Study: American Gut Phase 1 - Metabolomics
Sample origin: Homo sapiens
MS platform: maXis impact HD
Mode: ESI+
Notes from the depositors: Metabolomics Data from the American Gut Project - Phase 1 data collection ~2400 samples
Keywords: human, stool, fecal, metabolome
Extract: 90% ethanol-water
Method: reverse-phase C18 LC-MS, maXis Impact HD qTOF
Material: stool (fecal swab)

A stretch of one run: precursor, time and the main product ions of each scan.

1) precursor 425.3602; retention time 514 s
85.1022: 6; 87.0421: 9; 97.1010: 5; 164.0406: 7; 175.1276: 5
185.0079: 5; 211.9798: 6; 234.9880: 6; 249.2090: 6; 289.1959: 5
289.2167: 5; 419.7745: 5; 422.3768: 5; 425.3549: 100

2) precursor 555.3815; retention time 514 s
81.0305: 3; 83.0822: 2; 124.1183: 2; 202.0607: 2; 206.1043: 2
229.2076: 2; 233.1745: 3; 283.1646: 3; 311.2848: 2; 552.4885: 3
553.3565: 3; 553.4077: 4; 553.4898: 2; 555.3859: 100

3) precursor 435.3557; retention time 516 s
98.9839: 100; 116.9942: 5; 153.0608: 5; 195.9919: 6; 197.0131: 5
213.0014: 6; 217.1185: 7; 255.1797: 4; 265.7638: 4; 268.1714: 6
391.3229: 5; 433.2969: 18; 433.3568: 6; 435.3496: 7

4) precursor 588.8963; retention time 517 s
123.1177: 7; 133.0902: 7; 177.1164: 10; 199.1672: 11; 227.2003: 100
228.2023: 13; 271.2302: 8; 558.0088: 14; 585.4474: 9; 585.8890: 10
586.0436: 18; 586.4324: 17; 587.0585: 9; 588.8887: 41

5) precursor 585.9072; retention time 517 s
144.1089: 8; 145.0878: 9; 193.2033: 12; 227.2001: 100; 228.2018: 38
255.2344: 34; 345.3525: 17; 406.3813: 11; 455.9845: 9; 558.0134: 22
582.9003: 24; 583.3920: 12; 583.4574: 13; 585.9130: 13

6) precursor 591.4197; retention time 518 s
117.0924: 8; 133.0848: 8; 227.2016: 41; 228.2029: 14; 283.2640: 6
310.3079: 10; 311.2926: 8; 339.3232: 14; 588.3877: 89; 588.8873: 100
589.3876: 44; 589.4282: 13; 589.8857: 9; 591.4224: 34

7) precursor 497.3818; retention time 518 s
97.1022: 7; 98.9845: 12; 126.0178: 4; 160.0738: 4; 161.0773: 4
169.1991: 5; 177.1686: 4; 201.1089: 3; 282.1609: 6; 337.3391: 5
420.2750: 4; 494.5632: 54; 495.5708: 29; 497.3795: 100

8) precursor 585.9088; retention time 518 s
99.0795: 9; 118.0587: 9; 151.0937: 6; 152.1516: 8; 175.0931: 9
199.1702: 9; 227.2009: 100; 228.2061: 11; 255.2312: 12; 558.0095: 17
582.4069: 10; 582.8801: 11; 582.9249: 8; 585.9062: 32

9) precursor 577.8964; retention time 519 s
89.0652: 9; 117.0902: 10; 133.0868: 6; 146.1129: 6; 186.1081: 6
227.2002: 75; 228.2034: 30; 311.2925: 8; 339.3261: 100; 340.3305: 34
352.2490: 8; 367.2748: 5; 568.9474: 6; 575.3871: 15

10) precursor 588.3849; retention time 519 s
87.0442: 5; 115.1114: 7; 151.1456: 4; 175.1331: 5; 199.1358: 4
227.2009: 54; 228.2018: 6; 255.2330: 4; 558.0088: 7; 585.4251: 5
585.9050: 19; 586.0516: 11; 586.4055: 11; 588.3874: 100

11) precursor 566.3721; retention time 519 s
133.0872: 7; 165.0878: 6; 183.1705: 6; 227.2002: 69; 228.2016: 21
282.2807: 7; 310.3107: 5; 311.3000: 12; 327.3381: 5; 563.3660: 8
563.8925: 10; 564.3834: 7; 564.4937: 5; 566.3724: 100

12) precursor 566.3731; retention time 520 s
133.0835: 5; 199.1324: 3; 227.2006: 48; 228.2041: 14; 281.2884: 4
282.2787: 7; 299.3079: 3; 309.3265: 4; 310.3180: 8; 311.2930: 5
563.3222: 4; 563.3666: 4; 563.8907: 5; 566.3742: 100

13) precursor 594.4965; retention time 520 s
117.0906: 12; 175.1366: 5; 227.1327: 5; 310.3130: 13; 311.3107: 9
327.3231: 6; 339.3253: 100; 340.3274: 31; 574.0217: 5; 577.4789: 12
578.4678: 9; 591.3498: 5; 591.4222: 19; 594.4967: 34

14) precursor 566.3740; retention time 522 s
117.0901: 3; 177.1064: 4; 227.1985: 20; 228.2017: 4; 233.1811: 3
282.2838: 5; 299.3064: 3; 310.3132: 7; 311.3083: 3; 563.3416: 5
563.3751: 5; 563.8926: 4; 564.3566: 5; 566.3738: 100

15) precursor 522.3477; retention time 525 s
95.0892: 15; 165.1690: 17; 227.2030: 92; 321.7583: 18; 351.8956: 20
405.3639: 15; 461.3591: 24; 463.3506: 19; 518.9927: 18; 519.3367: 65
519.8577: 24; 519.9202: 19; 520.3493: 50; 522.3485: 100

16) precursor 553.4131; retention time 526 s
162.1202: 1; 171.1371: 2; 227.2027: 4; 280.2691: 1; 311.2903: 4
323.2964: 2; 371.2284: 1; 511.3699: 2; 550.4598: 2; 551.3752: 4
551.4036: 4; 551.5609: 2; 551.6357: 2; 553.4068: 100

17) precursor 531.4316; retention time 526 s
117.0533: 7; 117.0897: 25; 118.0929: 7; 133.0871: 6; 166.1292: 6
174.8944: 9; 175.1341: 10; 199.1696: 76; 227.2002: 100; 228.2069: 15
255.2243: 6; 311.2944: 31; 514.4284: 5; 529.3972: 14

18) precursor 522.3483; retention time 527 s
103.0743: 6; 161.0709: 7; 171.1382: 7; 199.1684: 9; 227.2012: 38
228.1961: 10; 272.2308: 6; 311.3046: 9; 343.7862: 6; 368.2271: 7
519.3505: 12; 519.8420: 22; 520.3318: 7; 522.3482: 100

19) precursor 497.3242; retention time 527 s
85.1001: 5; 88.0468: 5; 98.9846: 39; 116.9928: 5; 123.0801: 5
131.0495: 7; 218.0890: 5; 227.2044: 6; 271.1453: 7; 435.3604: 10
494.5647: 100; 494.8512: 5; 495.5661: 38; 497.3267: 39

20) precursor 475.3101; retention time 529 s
98.9841: 100; 152.0595: 4; 161.0646: 4; 227.2064: 4; 251.0424: 6
267.1678: 13; 331.2030: 5; 350.9195: 5; 409.1969: 5; 419.2307: 7
427.3118: 4; 435.3688: 8; 473.3113: 15; 475.3137: 50

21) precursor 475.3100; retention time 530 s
85.1001: 4; 98.9837: 100; 116.9935: 12; 253.1449: 5; 265.1523: 5
267.1743: 15; 268.1790: 5; 309.1226: 4; 309.1968: 4; 435.3548: 17
472.3374: 4; 473.2635: 5; 473.3427: 13; 475.3135: 44

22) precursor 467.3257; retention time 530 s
101.0580: 18; 126.0213: 36; 166.0856: 21; 177.1171: 20; 203.1752: 16
208.0748: 23; 213.7645: 19; 227.1951: 30; 228.2099: 19; 341.2816: 31
437.2226: 25; 464.2896: 21; 465.2640: 20; 467.3228: 100

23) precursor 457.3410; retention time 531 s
149.1298: 8; 172.9561: 6; 189.1656: 8; 191.0536: 7; 222.8963: 13
253.2322: 6; 255.0570: 10; 335.1868: 8; 437.4270: 8; 455.2422: 7
455.3401: 10; 455.4289: 7; 455.7287: 8; 457.3444: 100

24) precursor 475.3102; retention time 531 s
89.0586: 10; 98.9837: 100; 116.9976: 11; 157.0912: 6; 227.2009: 12
228.2059: 5; 251.0821: 7; 267.1743: 15; 268.1687: 6; 435.3556: 16
472.3859: 5; 473.2665: 6; 473.3448: 35; 475.3107: 46

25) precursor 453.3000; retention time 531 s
89.0599: 7; 96.0949: 7; 98.9827: 11; 155.0117: 6; 174.0709: 7
227.2052: 8; 228.1995: 10; 255.2301: 8; 309.1894: 7; 309.6700: 6
353.7119: 6; 365.1505: 9; 436.4261: 6; 453.2967: 100

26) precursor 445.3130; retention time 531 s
81.0748: 9; 107.9725: 9; 139.0746: 7; 149.1314: 8; 178.1656: 7
191.0787: 20; 227.2038: 21; 235.0993: 11; 257.1690: 9; 265.1914: 8
341.1906: 10; 427.3643: 10; 443.3352: 40; 445.3076: 100

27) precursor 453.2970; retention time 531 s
98.9844: 4; 152.0586: 4; 166.1671: 2; 174.0717: 2; 189.0432: 2
227.1992: 9; 233.0685: 4; 252.0992: 2; 265.1602: 6; 267.1716: 5
287.1451: 2; 321.1107: 3; 331.2023: 3; 453.3001: 100

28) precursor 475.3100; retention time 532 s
98.9837: 100; 116.9967: 4; 189.0686: 3; 227.2004: 11; 233.0815: 3
267.1731: 19; 287.1675: 3; 365.1687: 3; 410.2783: 3; 435.3572: 15
436.3698: 4; 447.1739: 4; 473.3446: 28; 475.3072: 29

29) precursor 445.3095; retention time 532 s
191.0798: 27; 213.1248: 14; 217.0905: 17; 227.1998: 30; 257.1652: 16
279.1778: 17; 287.1355: 13; 393.1982: 13; 394.1988: 12; 403.3617: 21
427.3570: 18; 443.2874: 28; 443.3380: 64; 445.3152: 100

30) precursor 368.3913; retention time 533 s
86.1050: 5; 87.0487: 6; 117.0858: 5; 172.1684: 6; 181.0918: 6
200.1978: 5; 220.0966: 7; 229.2365: 6; 283.2661: 5; 284.2901: 7
309.2810: 7; 324.2696: 4; 366.3679: 5; 368.3888: 100

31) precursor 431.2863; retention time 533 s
98.9843: 100; 116.9946: 9; 167.0707: 7; 174.0701: 10; 189.0431: 5
197.0933: 5; 207.0548: 6; 227.2024: 14; 233.8319: 6; 251.1454: 5
321.1239: 7; 429.2833: 7; 429.3196: 10; 431.2841: 71

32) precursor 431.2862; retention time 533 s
98.9843: 100; 147.0808: 5; 165.0935: 6; 207.0581: 7; 227.2011: 17
251.0821: 7; 259.0858: 6; 265.1529: 5; 277.1013: 7; 287.1707: 7
321.1242: 8; 347.1323: 7; 429.3196: 18; 431.2851: 99

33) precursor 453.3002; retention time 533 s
98.9843: 7; 153.0654: 5; 163.0310: 5; 170.1473: 5; 206.0983: 4
227.1989: 14; 233.0759: 5; 243.1414: 4; 251.0795: 4; 251.1363: 4
287.1768: 6; 321.1230: 5; 365.2459: 5; 453.2988: 100

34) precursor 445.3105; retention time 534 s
117.0769: 12; 137.0551: 11; 155.1452: 10; 165.0910: 21; 173.0625: 16
227.2001: 13; 256.1216: 10; 319.2313: 11; 349.1708: 11; 368.2910: 11
399.2457: 13; 417.3627: 10; 443.3359: 51; 445.3081: 100

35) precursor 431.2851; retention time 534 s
98.9843: 86; 116.9957: 8; 161.0634: 5; 183.0820: 6; 207.1022: 3
227.1983: 8; 259.0806: 3; 265.1608: 4; 287.1732: 6; 321.1298: 3
331.2013: 4; 409.1765: 3; 429.3220: 15; 431.2848: 100

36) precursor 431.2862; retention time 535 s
98.9836: 100; 116.9930: 7; 145.8981: 3; 205.1246: 3; 207.0530: 4
227.2021: 15; 228.2036: 6; 233.0675: 3; 267.1683: 5; 287.1681: 4
288.1755: 4; 429.2847: 9; 429.3188: 18; 431.2851: 95

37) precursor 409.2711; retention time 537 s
191.1750: 6; 209.0986: 3; 227.2001: 27; 233.0725: 5; 239.1411: 5
255.2343: 5; 309.1853: 5; 318.2039: 5; 321.1230: 4; 351.3792: 3
365.1501: 10; 365.8002: 4; 407.3328: 5; 409.2726: 100

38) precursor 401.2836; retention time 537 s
147.0502: 19; 155.0553: 9; 191.0791: 9; 217.0923: 17; 227.2031: 58
257.1680: 25; 287.1303: 22; 305.1452: 13; 322.1968: 11; 356.8482: 10
399.1846: 15; 399.2411: 17; 399.3081: 39; 401.2854: 100

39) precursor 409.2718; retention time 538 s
77.9396: 3; 98.9870: 4; 113.1298: 4; 152.0588: 8; 161.0678: 4
227.2006: 15; 233.0651: 5; 252.1469: 4; 265.1554: 4; 275.7442: 5
277.0967: 4; 321.1137: 4; 365.2651: 4; 409.2718: 100

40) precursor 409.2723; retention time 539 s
80.9472: 9; 152.0549: 8; 161.0623: 7; 165.0697: 9; 205.0931: 7
227.2010: 14; 228.2086: 7; 237.0504: 6; 251.0785: 8; 318.1709: 7
321.1409: 6; 322.8802: 7; 379.3030: 7; 409.2717: 100

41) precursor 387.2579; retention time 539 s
139.0534: 8; 154.0877: 7; 161.0652: 6; 174.0801: 10; 225.0843: 6
227.1989: 43; 251.0870: 6; 277.0952: 7; 296.1735: 14; 321.1233: 12
365.1499: 22; 385.2521: 13; 385.3538: 14; 387.2588: 100

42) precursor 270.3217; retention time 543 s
85.1011: 100; 99.1165: 42; 113.0958: 58; 152.1507: 63; 158.1888: 32
197.0717: 51; 213.1310: 49; 215.1855: 37; 225.8828: 47; 228.9311: 47
230.1308: 44

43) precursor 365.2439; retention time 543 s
89.0613: 14; 107.0650: 10; 139.0531: 11; 165.1655: 9; 189.0476: 8
207.0504: 15; 208.0634: 7; 211.0480: 7; 228.2131: 9; 233.0760: 11
251.0786: 14; 277.0932: 15; 321.1205: 20; 365.2426: 100

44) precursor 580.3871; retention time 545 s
117.0926: 15; 133.0943: 8; 174.1009: 8; 175.1298: 10; 186.1239: 11
227.2011: 33; 244.1652: 8; 255.2324: 24; 256.2398: 9; 365.2441: 9
577.3821: 24; 577.8813: 9; 578.4026: 9; 580.3884: 100

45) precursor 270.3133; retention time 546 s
85.0933: 3; 152.1445: 5; 163.1099: 3; 172.0862: 3; 204.8864: 5
245.9290: 4; 270.3155: 100

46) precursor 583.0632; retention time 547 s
117.0876: 6; 119.0846: 6; 174.0936: 6; 175.1339: 5; 227.1994: 6
248.1629: 6; 273.1915: 5; 282.2804: 8; 283.2629: 4; 302.7126: 5
310.3047: 5; 580.3875: 77; 580.8870: 100; 581.3770: 22

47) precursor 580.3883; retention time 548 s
115.0772: 4; 117.0924: 15; 175.1317: 8; 186.1255: 5; 195.1479: 4
227.1992: 11; 255.2292: 7; 256.2403: 4; 303.7246: 5; 310.3026: 4
577.3817: 13; 577.9150: 4; 578.3985: 5; 580.3904: 100

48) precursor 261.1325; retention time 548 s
87.0453: 5; 193.0377: 6; 215.1357: 7; 259.0966: 5; 261.1299: 100

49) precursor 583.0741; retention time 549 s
117.0900: 35; 186.1235: 44; 215.1414: 15; 233.1757: 19; 324.2941: 19
433.9784: 10; 523.3387: 13; 558.0089: 10; 580.2588: 13; 580.3383: 20
580.3909: 100; 580.5432: 14; 580.8911: 100; 581.3896: 38

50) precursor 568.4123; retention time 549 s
117.0903: 7; 175.1302: 8; 281.2937: 13; 282.2791: 100; 283.2825: 19
299.3058: 25; 309.3235: 7; 310.3114: 81; 311.3145: 17; 327.3363: 19
565.4821: 5; 565.5661: 99; 566.3638: 7; 566.5734: 51

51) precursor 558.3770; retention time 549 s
98.9836: 5; 124.0881: 16; 177.1138: 5; 205.1058: 6; 227.2017: 16
228.2006: 10; 255.2292: 10; 279.2283: 5; 539.4097: 5; 555.3618: 23
555.4399: 5; 556.3760: 13; 556.4413: 6; 558.3711: 100

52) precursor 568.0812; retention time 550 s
117.0925: 17; 175.1301: 10; 233.1741: 8; 281.2959: 15; 282.2788: 83
283.2831: 32; 299.3053: 34; 300.3082: 8; 309.3279: 13; 310.3102: 100
311.3114: 22; 327.3387: 18; 565.5677: 92; 566.5703: 53

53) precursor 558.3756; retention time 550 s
87.0436: 11; 98.9890: 8; 124.0872: 45; 176.1329: 9; 221.1507: 6
227.2021: 10; 255.2297: 8; 256.2345: 6; 515.3285: 6; 550.3990: 7
555.3624: 18; 555.8751: 10; 556.3773: 10; 558.3782: 100

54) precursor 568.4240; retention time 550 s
117.0896: 11; 175.1344: 24; 281.2918: 8; 282.2788: 98; 283.2810: 27
299.3052: 28; 300.3044: 7; 309.3240: 14; 310.3108: 100; 311.3106: 31
327.3363: 29; 328.3362: 6; 565.5678: 96; 566.5684: 52

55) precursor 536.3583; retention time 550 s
81.0294: 10; 233.0674: 12; 281.2999: 24; 282.2778: 100; 283.2826: 26
299.3062: 20; 300.3096: 11; 323.2031: 11; 479.3189: 16; 517.4608: 11
533.3738: 50; 534.3589: 29; 534.4766: 12; 536.3649: 68

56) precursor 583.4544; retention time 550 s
81.0319: 28; 108.0882: 11; 115.0750: 12; 117.0921: 25; 175.1357: 15
186.1245: 21; 244.1698: 19; 273.1891: 11; 331.2306: 14; 558.0180: 12
580.3951: 38; 580.8876: 31; 581.4209: 21; 583.4543: 100

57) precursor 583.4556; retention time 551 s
117.0885: 18; 175.1340: 18; 177.1095: 7; 207.1426: 7; 233.1752: 13
283.2574: 6; 447.2870: 8; 558.0150: 9; 580.3892: 15; 580.9116: 7
581.2633: 7; 581.3825: 14; 581.4371: 100; 583.4541: 100

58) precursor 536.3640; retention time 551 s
196.0965: 10; 227.1902: 15; 282.2768: 58; 283.2771: 15; 299.3116: 24
300.3126: 14; 309.1753: 11; 356.0798: 13; 367.0999: 12; 367.3632: 11
533.3515: 43; 533.8499: 34; 534.3551: 32; 536.3656: 100

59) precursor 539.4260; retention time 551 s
87.0444: 13; 250.2444: 8; 282.2793: 36; 283.2711: 8; 300.3120: 9
523.4308: 10; 536.2610: 10; 536.3638: 19; 536.8638: 28; 537.2675: 9
537.3589: 17; 537.4171: 13; 537.5493: 48; 539.4298: 100

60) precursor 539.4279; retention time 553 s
81.0674: 8; 135.1184: 9; 256.2721: 14; 282.2820: 80; 283.2848: 10
331.2003: 9; 536.3538: 13; 536.6061: 11; 536.8613: 13; 537.2448: 16
537.3717: 9; 537.4047: 13; 537.5383: 62; 539.4347: 100

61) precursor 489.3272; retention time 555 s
174.0751: 10; 196.0833: 20; 199.1743: 10; 227.2037: 23; 233.2204: 11
308.0735: 12; 321.1162: 10; 335.2319: 9; 369.2548: 11; 421.7921: 10
453.3281: 9; 487.3258: 50; 487.3653: 100; 489.3269: 93

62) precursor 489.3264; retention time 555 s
207.0552: 7; 227.2009: 7; 233.0712: 8; 251.0782: 6; 255.2342: 10
265.1490: 5; 277.0945: 20; 279.1743: 8; 301.1807: 6; 345.1282: 5
479.2128: 5; 486.3701: 9; 487.3564: 73; 489.3329: 100

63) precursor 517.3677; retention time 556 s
98.9846: 9; 109.1006: 7; 115.0746: 8; 153.1202: 9; 188.9678: 8
227.2050: 16; 278.1918: 11; 469.3149: 8; 496.9741: 7; 514.1453: 9
514.3411: 7; 514.8459: 10; 515.3596: 93; 517.3702: 100

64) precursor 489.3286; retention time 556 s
134.0792: 5; 139.0504: 5; 163.0325: 6; 165.0870: 7; 225.0681: 5
227.2007: 7; 255.2334: 11; 264.2659: 5; 270.3026: 5; 293.1801: 5
375.7271: 7; 487.3168: 10; 487.3638: 68; 489.3289: 100

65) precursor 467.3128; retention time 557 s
163.0275: 5; 166.0908: 6; 207.0574: 5; 221.2371: 5; 228.2014: 5
233.0684: 10; 255.2281: 4; 265.1601: 8; 301.7244: 5; 302.1771: 5
379.2698: 4; 464.2738: 5; 465.2567: 5; 467.3141: 100

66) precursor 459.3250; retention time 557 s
139.0040: 6; 149.0494: 6; 165.1608: 7; 173.0659: 6; 227.1997: 5
235.1025: 11; 311.3026: 6; 411.2646: 9; 415.2543: 6; 429.0800: 5
438.2203: 5; 457.2867: 24; 457.3461: 100; 459.3300: 33

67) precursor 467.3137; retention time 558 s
252.1474: 7; 255.2325: 12; 271.1709: 7; 277.0951: 7; 279.1672: 7
303.1144: 8; 309.1851: 13; 354.2047: 8; 401.7727: 7; 436.2702: 8
443.3648: 7; 449.4608: 7; 451.3700: 11; 467.3144: 100

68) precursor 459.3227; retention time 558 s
189.0959: 8; 217.0927: 23; 227.1978: 8; 243.1060: 8; 255.2325: 12
261.1292: 9; 265.0299: 7; 394.3072: 9; 400.2939: 8; 413.3500: 7
439.2214: 8; 457.2856: 22; 457.3460: 100; 459.3293: 97

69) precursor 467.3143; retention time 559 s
157.0570: 5; 174.0702: 8; 175.1904: 5; 184.1653: 6; 207.0569: 6
253.0860: 5; 255.2313: 14; 257.1568: 5; 323.1935: 5; 401.7661: 5
423.2908: 7; 464.5284: 10; 465.2281: 5; 467.3146: 100

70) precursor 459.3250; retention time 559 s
117.0928: 6; 135.0939: 6; 163.0588: 7; 190.8994: 6; 192.7778: 7
199.0844: 6; 217.0928: 6; 227.2041: 11; 255.2331: 7; 261.1143: 8
394.2024: 6; 412.2147: 7; 457.3474: 100; 459.3279: 35

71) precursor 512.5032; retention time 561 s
142.0296: 14; 177.1105: 14; 227.1994: 24; 236.2329: 16; 242.2496: 16
252.2685: 21; 253.2715: 16; 270.2773: 33; 492.4741: 45; 493.4070: 24
494.4948: 90; 495.4942: 36; 510.4022: 18; 512.5070: 100

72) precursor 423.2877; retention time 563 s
113.0958: 9; 152.0600: 8; 174.0775: 8; 196.0885: 8; 227.1956: 16
233.0711: 16; 255.2303: 35; 277.0961: 16; 277.2698: 12; 279.1743: 8
385.3455: 9; 409.1779: 12; 421.2327: 28; 423.2880: 100

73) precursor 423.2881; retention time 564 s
139.0497: 19; 189.0517: 12; 191.0608: 10; 207.0532: 13; 251.0782: 18
256.2321: 10; 279.1036: 12; 365.1525: 11; 385.3516: 14; 401.3032: 17
409.1810: 20; 421.1883: 10; 421.2325: 23; 423.2916: 100

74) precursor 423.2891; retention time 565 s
89.0637: 9; 139.0514: 9; 146.9797: 15; 177.1314: 9; 181.0407: 9
207.0537: 22; 227.2025: 24; 239.1614: 10; 266.1717: 11; 267.1673: 9
332.2139: 13; 385.3453: 17; 421.2344: 31; 423.2880: 100

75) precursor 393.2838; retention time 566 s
131.0524: 35; 149.0231: 32; 155.1459: 28; 166.0857: 43; 196.0913: 33
227.1923: 27; 228.2075: 27; 234.1223: 40; 236.1096: 26; 262.0560: 27
303.1898: 35; 313.0425: 39; 391.1992: 30; 393.2805: 100

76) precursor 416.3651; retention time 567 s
150.0684: 8; 151.0749: 53; 163.0821: 5; 165.0925: 3; 177.0873: 5
189.0876: 4; 191.1063: 17; 217.0972: 3; 227.1970: 3; 259.1789: 3
317.2437: 3; 385.0649: 3; 414.2664: 3; 416.3664: 100

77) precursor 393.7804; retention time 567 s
144.1394: 40; 149.0231: 100; 165.1610: 47; 173.0635: 49; 191.0728: 53
195.1243: 81; 197.1010: 49; 258.1763: 70; 287.1397: 40; 338.3401: 53
353.1277: 61; 373.0973: 63; 377.1800: 51; 378.3338: 44

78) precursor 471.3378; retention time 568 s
135.1018: 4; 141.1619: 5; 189.1607: 4; 212.8726: 6; 227.1792: 4
231.1591: 4; 355.3293: 4; 377.3014: 6; 451.3525: 4; 451.4562: 4
459.0728: 6; 468.0841: 4; 468.5482: 7; 471.3326: 100

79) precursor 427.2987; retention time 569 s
137.0929: 19; 149.0939: 14; 165.0921: 88; 177.0910: 18; 191.1072: 27
205.1199: 17; 289.2139: 12; 303.2308: 12; 324.3284: 28; 401.3510: 13
409.3896: 13; 424.4799: 13; 425.3821: 25; 427.3027: 100

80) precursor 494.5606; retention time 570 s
89.0611: 4; 98.9842: 100; 100.9856: 5; 116.9918: 5; 170.1076: 6
265.0853: 5; 267.1729: 17; 282.8274: 7; 296.8485: 4; 435.3635: 21
436.3709: 9; 457.3406: 10; 478.4980: 7; 492.5408: 6

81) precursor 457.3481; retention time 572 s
98.0011: 4; 187.1512: 3; 235.1011: 4; 246.1399: 4; 281.1735: 2
290.8300: 5; 311.2871: 3; 315.1821: 8; 386.9347: 4; 413.3666: 3
454.5117: 3; 455.1824: 3; 455.3970: 5; 457.3449: 100

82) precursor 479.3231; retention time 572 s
98.9841: 100; 113.1368: 6; 116.9943: 9; 117.0554: 6; 124.9380: 7
177.1155: 6; 228.2326: 8; 256.2635: 12; 267.1703: 23; 285.2933: 7
311.1312: 17; 435.3630: 15; 436.3650: 10; 479.3217: 87

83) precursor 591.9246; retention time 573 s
81.0717: 18; 87.0434: 21; 137.1369: 20; 227.1999: 23; 256.2350: 19
281.2426: 18; 283.2709: 19; 284.2649: 21; 305.1068: 27; 310.3098: 55
574.5490: 21; 589.3097: 23; 589.3599: 67; 589.4308: 100

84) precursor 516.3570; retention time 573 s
151.0700: 22; 181.1232: 22; 185.0648: 17; 228.2174: 19; 283.2645: 23
299.0609: 30; 309.7070: 26; 319.1281: 17; 388.1661: 19; 497.4097: 17
501.3174: 23; 513.4935: 34; 514.3870: 22; 516.3608: 100

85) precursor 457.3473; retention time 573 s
171.0175: 6; 229.9200: 7; 230.1557: 5; 289.1589: 4; 312.2932: 5
411.2625: 4; 438.4217: 4; 440.2559: 4; 448.1536: 4; 454.5320: 5
455.3080: 11; 455.3471: 6; 455.3916: 4; 457.3456: 100

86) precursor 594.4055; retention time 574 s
83.0867: 7; 98.9848: 7; 115.0757: 8; 123.1199: 9; 275.2784: 5
299.2555: 8; 309.3327: 6; 540.5156: 5; 591.3876: 11; 591.9253: 5
592.3805: 7; 592.4032: 9; 592.5226: 8; 594.4038: 100

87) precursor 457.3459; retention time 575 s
85.0300: 2; 85.1040: 3; 133.0861: 2; 207.0553: 4; 207.1011: 3
223.1148: 2; 275.9875: 3; 398.1281: 2; 409.3988: 4; 412.2769: 2
425.2409: 3; 438.3423: 2; 455.3309: 3; 457.3436: 100

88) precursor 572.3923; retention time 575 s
97.1012: 24; 266.2885: 17; 284.2955: 43; 425.3187: 16; 534.5242: 15
535.5298: 23; 552.5449: 63; 553.4254: 22; 569.3225: 28; 569.8831: 27
570.3870: 21; 570.4373: 19; 570.5439: 97; 572.3903: 100

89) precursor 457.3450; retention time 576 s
86.0301: 4; 130.0919: 3; 165.9298: 2; 188.0286: 3; 203.1067: 3
289.1555: 3; 295.1916: 3; 396.2483: 3; 405.3607: 4; 411.2875: 3
437.2409: 3; 441.2812: 3; 448.3712: 4; 457.3466: 100

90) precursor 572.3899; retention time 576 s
146.1349: 6; 203.1292: 7; 283.2665: 10; 375.3808: 6; 508.0399: 6
534.5256: 7; 552.5424: 12; 553.5338: 6; 569.3108: 9; 569.3805: 10
569.8903: 6; 570.4664: 15; 570.5465: 38; 572.3926: 100

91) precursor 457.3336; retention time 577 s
187.0389: 3; 219.0715: 3; 256.2621: 3; 277.1975: 4; 283.2777: 5
288.9186: 4; 289.1601: 4; 336.1752: 4; 373.2571: 5; 407.0134: 4
421.2495: 4; 441.3218: 3; 455.3304: 11; 457.3401: 100
